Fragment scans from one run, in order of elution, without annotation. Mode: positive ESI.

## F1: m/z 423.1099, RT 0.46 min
232.086 5
231.083 70
231.038 3
230.035 10
229.031 100
215.015 27
145.048 3
127.037 3

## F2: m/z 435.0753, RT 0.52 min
303.050 4
244.087 5
243.084 62
231.084 29
231.036 2
230.034 10
229.031 100
216.015 4
215.017 35
139.038 3

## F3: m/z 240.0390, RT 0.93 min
220.999 3
205.004 4
195.015 3
186.993 4
185.045 5
184.977 3
177.008 3
166.003 3
158.997 7
158.016 3
157.049 23
157.012 15
143.004 5
140.987 6
140.008 5
139.002 100
134.004 4
133.050 15
129.018 28
124.995 3
120.007 18
115.036 4
112.010 3
111.006 41
107.017 8
101.998 3
87.006 3
68.998 8

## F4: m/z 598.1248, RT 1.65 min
483.059 50
465.042 36
450.092 26
449.086 100
447.035 15
446.070 28
431.075 21
409.093 41
375.039 63
357.022 31
345.024 19
311.052 92
287.057 26
275.054 29
271.065 29
269.039 16
259.059 23
257.042 57
255.022 18
247.060 32
163.038 21
139.039 49
135.045 18
127.037 27

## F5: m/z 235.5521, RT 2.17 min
231.017 16
203.025 9
189.007 9
179.023 11
170.994 7
169.016 12
164.042 10
163.039 100
161.013 18
145.029 25
143.001 10
135.044 58
124.988 19
117.034 19
107.048 5

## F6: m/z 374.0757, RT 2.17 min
273.027 13
267.038 2
255.017 4
249.029 4
231.019 2
203.021 3
164.042 10
163.039 100
145.027 12
143.002 2
135.044 16
117.033 3

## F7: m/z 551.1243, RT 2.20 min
447.085 3
430.072 2
429.071 20
423.080 3
412.065 2
411.060 16
405.072 5
393.047 5
387.058 3
374.076 4
369.051 3
361.047 2
273.029 7
255.019 2
249.029 5
231.017 3
164.042 11
163.039 100
145.028 6
135.043 5

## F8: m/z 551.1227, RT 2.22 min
447.085 4
430.076 3
429.070 18
411.059 11
405.069 5
393.047 4
387.059 3
374.076 4
369.050 2
323.042 2
273.027 7
267.040 2
249.026 4
231.019 4
164.042 8
163.039 100
145.028 7
135.042 5

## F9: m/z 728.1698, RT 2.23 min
585.111 3
378.089 12
377.084 100
374.075 5
356.106 2
355.102 14
215.054 2
164.042 6
163.039 63

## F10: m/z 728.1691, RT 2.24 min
585.113 3
378.088 13
377.085 100
374.077 5
356.106 2
355.102 13
215.053 2
164.042 8
163.039 69

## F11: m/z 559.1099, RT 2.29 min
411.033 2
410.030 3
409.023 15
391.008 3
378.989 8
378.093 3
377.085 11
363.011 3
345.001 2
330.990 4
252.977 4
164.042 10
163.039 100
145.028 6
135.044 6

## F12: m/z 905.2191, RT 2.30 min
749.145 2
748.145 11
747.145 30
603.126 5
591.093 3
586.115 5
585.111 19
567.107 6
553.120 3
552.632 5
552.123 15
551.625 32
551.124 54
429.068 5
411.062 5
405.073 2
376.072 3
375.079 9
374.077 89
164.041 11
163.039 100

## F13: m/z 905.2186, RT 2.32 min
749.144 2
748.148 9
747.141 22
603.121 2
587.120 3
586.117 3
585.112 16
567.103 5
552.629 4
552.132 9
551.623 26
551.124 47
429.069 4
411.060 3
383.078 4
375.077 5
374.075 64
164.040 11
163.039 100

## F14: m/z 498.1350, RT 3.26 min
336.080 3
335.076 12
334.092 6
333.087 37
332.085 19
331.080 15
318.068 2
317.065 8
233.046 7
210.049 6
209.044 42
195.030 5
181.050 6
177.018 3
168.036 8
167.034 100
139.040 8

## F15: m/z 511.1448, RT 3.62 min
350.091 4
349.091 14
331.080 7
304.050 6
303.055 5
247.061 7
224.064 4
223.061 35
195.066 2
195.028 9
183.054 2
182.052 10
181.049 100
163.037 2
149.021 2
139.038 10
127.035 2
85.029 4

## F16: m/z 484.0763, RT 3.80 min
455.049 2
419.030 9
403.047 8
400.033 2
397.028 4
396.030 15
395.028 100
379.027 3
378.024 11
377.018 65
360.014 2
359.009 11
343.042 2
340.994 3
326.037 2
325.033 20
324.024 31
306.063 2
305.053 4
304.055 15
303.050 91
237.026 2
185.041 21
153.058 3
127.037 2

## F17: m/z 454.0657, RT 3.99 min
411.109 5
396.031 2
395.027 16
378.020 2
377.019 13
343.080 7
325.031 2
324.021 2
317.063 3
313.072 4
303.051 5
302.073 3
301.070 20
271.060 2
260.065 3
259.059 20
221.045 3
207.066 3
205.050 3
192.037 9
191.034 100
165.054 11
165.018 3
163.039 8
147.044 7
137.024 9
135.044 3
123.043 8

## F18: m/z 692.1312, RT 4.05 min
680.057 2
679.063 10
665.038 3
664.052 3
663.055 11
662.054 44
661.049 100
645.050 5
644.048 4
643.046 13
505.057 5
487.056 5
445.045 3
433.051 3
396.024 5
395.029 41
378.032 5
377.019 34
359.005 9
304.054 10
303.050 56
147.066 3
133.089 5
129.055 10
85.030 11

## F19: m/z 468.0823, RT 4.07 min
396.036 16
395.029 68
378.020 11
377.017 43
359.012 10
340.999 4
334.064 7
333.062 27
325.033 26
324.025 6
305.064 6
304.056 29
303.051 100
179.032 3
169.045 5
153.014 3
147.043 13
85.032 7

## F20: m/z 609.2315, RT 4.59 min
609.233 100
607.208 2
579.214 4
413.152 4
412.147 4
411.140 2
399.138 4
398.132 12
397.126 2
369.129 2
368.124 3
367.113 3
303.051 8
168.074 3
167.070 9
148.047 2
147.044 13

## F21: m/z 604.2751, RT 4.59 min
398.131 3
360.147 3
359.145 10
359.103 3
347.145 3
341.138 5
328.128 3
327.120 4
211.096 5
193.088 4
181.081 4
168.074 14
167.070 100

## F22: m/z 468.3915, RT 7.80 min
466.536 100

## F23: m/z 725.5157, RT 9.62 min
723.601 100
723.496 13
722.477 6
604.546 3
603.529 8
602.521 12
601.518 34
601.456 2
600.499 9
599.503 19
598.490 5
597.485 8
596.476 7
576.497 2
575.495 2
339.289 4
337.278 7
319.263 2
265.252 4
263.237 4
245.223 2
183.042 8
163.148 3
148.998 17
137.131 3
109.100 3
95.086 2

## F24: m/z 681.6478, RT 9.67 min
664.642 6
663.628 5
647.631 12
646.632 45
645.631 70
645.537 3
382.387 20
381.385 100
365.363 7
365.141 3
364.358 15
298.278 3
100.114 10

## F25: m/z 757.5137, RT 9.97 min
757.518 16
755.461 3
573.494 4
185.076 6
184.073 100

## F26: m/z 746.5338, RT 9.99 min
744.462 14
743.462 16
625.512 9
624.507 9
623.496 32
622.487 8
621.485 16
621.418 12
606.554 34
605.551 100
604.541 11
603.533 34
602.521 37
601.517 53
577.514 11
576.511 11
575.499 27
574.491 13
573.486 28
505.330 9
447.299 12
339.285 10
308.292 13
265.253 9
185.077 9
184.073 55
148.997 73
117.093 10

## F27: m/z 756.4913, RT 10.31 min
756.492 69
753.529 2
733.980 2
733.490 4
630.527 2
591.374 3
575.497 4
574.495 3
573.491 10
475.289 2
185.076 7
184.073 100
148.997 3
87.045 3

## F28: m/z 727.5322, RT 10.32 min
725.508 25
724.494 12
604.540 23
603.533 54
602.522 46
601.520 100
600.508 32
599.502 78
598.487 8
577.515 10
576.501 8
575.505 8
341.305 7
340.290 5
339.289 10
337.272 17
265.253 8
263.234 11
245.224 6
201.052 6
183.041 15
148.998 32
137.133 5
135.115 7
123.116 9
121.103 6
109.102 9
95.088 6

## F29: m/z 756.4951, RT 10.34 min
756.493 64
753.537 2
733.491 2
631.562 3
629.546 3
591.381 2
575.504 3
574.491 6
573.493 11
475.293 3
417.245 3
335.151 3
200.122 2
189.006 2
185.076 7
184.073 100
87.044 3

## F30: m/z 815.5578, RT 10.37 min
815.561 100
737.505 2
679.455 2
674.607 2
673.609 3
631.558 4
630.547 3
629.550 7
622.423 2
621.419 2
575.507 2
573.484 2
447.292 3
186.123 3
184.073 25
117.092 2

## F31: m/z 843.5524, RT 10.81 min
843.555 100
841.573 5
820.568 3
707.467 3
650.421 2
649.408 6
599.511 2
592.379 2
591.372 5
534.338 2
533.334 4
475.289 6
417.248 4
359.212 2
320.220 2
319.213 2
229.157 2
200.123 3
157.121 2

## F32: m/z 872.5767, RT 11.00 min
872.577 100
870.596 2
870.095 4
823.530 3
766.504 2
765.498 5
708.462 2
707.453 5
650.411 3
649.412 4
593.276 2
591.370 4
534.332 2
533.335 5
475.286 4
473.275 2
417.240 3
359.197 2
287.187 2
258.161 2
200.120 4
157.126 2
87.046 2

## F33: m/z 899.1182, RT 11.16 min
899.111 64
882.583 46
881.583 22
878.596 28
824.541 28
823.543 45
766.520 36
765.498 70
707.449 70
650.415 36
649.413 57
592.382 24
591.370 71
533.329 50
531.313 27
476.290 32
475.290 100
417.241 70
359.209 23
200.120 54
157.124 39
117.089 26
115.077 37
99.080 39
87.044 21
81.031 20

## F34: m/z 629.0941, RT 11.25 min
629.095 100
447.289 6
438.788 4

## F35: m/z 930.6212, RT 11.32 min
930.618 100
928.629 5
928.138 7
882.580 3
881.595 3
823.534 4
766.518 2
765.497 3
707.459 6
650.429 2
649.416 4
621.422 2
592.371 2
591.369 4
534.333 2
533.330 5
475.287 4
417.244 4
258.165 2
233.178 2
229.139 4
200.124 2
175.134 2
157.119 2
99.079 2
87.043 3

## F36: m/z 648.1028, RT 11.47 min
648.104 100
621.413 3
505.324 3
467.290 4
409.265 4
389.256 3
337.107 7

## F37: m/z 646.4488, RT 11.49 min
632.420 71
632.087 53
591.377 68
563.371 85
525.855 66
505.329 100
447.293 62
438.286 67
409.269 70
389.255 70

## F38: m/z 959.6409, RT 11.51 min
959.641 100
957.670 8
957.147 5
937.639 3
881.597 3
824.543 2
823.536 5
766.505 3
765.504 3
707.450 6
650.421 2
649.418 8
592.381 3
591.372 7
533.329 4
505.340 2
475.292 5
417.245 4
200.121 5
157.119 3
115.074 3

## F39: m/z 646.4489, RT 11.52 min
633.083 49
632.749 45
632.418 59
621.420 47
563.379 53
475.299 74
438.284 100
409.273 52
380.246 70

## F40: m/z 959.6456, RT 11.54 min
959.639 100
957.652 3
957.150 4
881.573 3
823.521 3
795.552 2
765.505 6
708.457 2
707.463 4
649.415 5
591.370 5
533.329 5
475.286 4
417.252 3
229.146 3
157.121 3
99.079 2
87.042 3

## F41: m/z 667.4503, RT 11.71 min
667.448 100
651.773 5
651.433 5
649.412 3
568.365 4
447.287 4
417.247 4
409.774 3
394.239 5

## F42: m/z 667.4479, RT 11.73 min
667.447 100
665.531 3
652.101 4
651.770 6
651.445 2
649.403 3
621.422 2
533.330 3
481.811 2
481.307 3
475.287 5
467.307 2
452.284 3
423.765 3
365.100 3

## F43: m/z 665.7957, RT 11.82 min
663.454 46
662.753 26
651.767 37
651.430 48
608.385 29
607.391 48
552.335 27
551.333 100
505.330 31
496.269 41
495.269 75
438.289 28
409.261 30
400.251 30
389.249 36

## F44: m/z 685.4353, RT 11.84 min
685.436 100

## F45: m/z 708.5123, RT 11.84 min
687.472 4
665.460 11
664.455 40
663.457 87
663.327 3
609.399 8
608.395 34
607.391 100
553.330 7
552.334 39
552.265 3
551.329 71
497.272 4
496.270 13
495.267 46
440.206 3
439.205 12

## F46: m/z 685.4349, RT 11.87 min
685.546 1
685.436 100
685.231 1

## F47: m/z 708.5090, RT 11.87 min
706.481 5
705.797 8
705.448 7
665.465 6
664.454 31
663.455 88
609.401 10
608.396 36
608.332 5
607.389 100
553.331 8
552.333 29
551.329 75
496.268 24
495.266 76
439.202 15

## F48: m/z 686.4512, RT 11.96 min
686.451 100
671.471 3
671.120 8
591.376 3
559.527 4
539.358 3
452.285 3

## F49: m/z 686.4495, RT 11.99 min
686.453 100
684.454 3
683.442 2
671.114 6
670.785 5
591.378 3
559.515 5
475.282 2
452.785 2
423.264 3
87.045 3

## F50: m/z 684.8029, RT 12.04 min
671.454 37
671.112 51
670.783 100
481.804 38
481.307 38

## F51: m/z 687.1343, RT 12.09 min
687.133 100
685.439 37
621.418 5
563.368 4
505.337 3
467.315 3
409.279 4
389.252 3

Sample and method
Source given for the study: food metagenome
MS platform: maXis
Preparation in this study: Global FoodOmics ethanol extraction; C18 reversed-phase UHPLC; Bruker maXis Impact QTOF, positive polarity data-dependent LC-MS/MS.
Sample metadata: method: C18 RP-UHPLC, positive mode, Bruker maXis Impact; extract: ethanol; food type: Blueberries_raw; setting: food; material: Garden Blueberry
Dataset: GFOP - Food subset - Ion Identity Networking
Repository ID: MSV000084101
